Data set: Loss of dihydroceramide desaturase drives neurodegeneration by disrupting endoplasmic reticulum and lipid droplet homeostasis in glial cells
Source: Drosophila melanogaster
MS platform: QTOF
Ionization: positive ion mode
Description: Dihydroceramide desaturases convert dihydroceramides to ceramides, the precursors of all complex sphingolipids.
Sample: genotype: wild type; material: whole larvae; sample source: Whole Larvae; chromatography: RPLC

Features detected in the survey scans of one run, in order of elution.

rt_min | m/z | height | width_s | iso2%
3.01 | 302.305 | 1.4e3 | 7 | -
3.02 | 386.265 | 3.6e3 | 4 | -
3.02 | 492.309 | 2.6e3 | 5 | -
3.02 | 705.429 | 2.2e3 | 3 | -
3.02 | 457.295 | 1.6e3 | 7 | -
3.02 | 738.117 | 1.4e3 | 4 | -
3.02 | 540.170 | 1.3e3 | 5 | -
3.03 | 198.953 | 7.7e3 | 520 | -
3.03 | 332.279 | 1.6e3 | 6 | -
3.03 | 136.061 | 1.4e3 | 3 | -
3.04 | 134.045 | 4.4e3 | 5 | -
3.04 | 88.040 | 1.8e3 | 4 | -
3.05 | 719.445 | 5.0e3 | 3 | -
3.05 | 352.210 | 3.3e3 | 6 | -
3.05 | 368.184 | 2.1e3 | 5 | -
3.05 | 191.180 | 2.1e3 | 7 | -
3.05 | 88.086 | 1.8e3 | 33 | -
3.05 | 209.190 | 3.5e3 | 5 | -
3.05 | 59.060 | 2.4e3 | 5 | -
3.06 | 414.297 | 8.5e3 | 4 | -
3.06 | 537.317 | 2.8e3 | 5 | -
3.06 | 707.445 | 1.8e3 | 4 | -
3.06 | 711.477 | 1.8e3 | 4 | -
3.06 | 749.435 | 1.4e3 | 3 | -
3.07 | 415.315 | 6.3e3 | 5 | -
3.07 | 629.510 | 2.6e3 | 3 | -
3.07 | 445.291 | 2.1e3 | 4 | -
3.07 | 576.169 | 1.6e3 | 4 | -
3.07 | 366.224 | 1.3e3 | 8 | -
3.08 | 429.332 | 8.5e3 | 6 | -
3.08 | 148.061 | 8.4e3 | 5 | -
3.08 | 256.263 | 2.9e3 | 5 | -
3.09 | 482.309 | 1.5e3 | 4 | -
3.09 | 752.132 | 1.4e3 | 6 | -
3.10 | 553.277 | 5.6e3 | 6 | -
3.11 | 518.324 | 3.3e3 | 5 | 20
3.11 | 571.288 | 2.6e3 | 5 | -
3.12 | 1016.598 | 1.4e3 | 8 | -
3.13 | 223.064 | 2.8e3 | 4 | -
3.13 | 395.254 | 1.5e3 | 8 | -
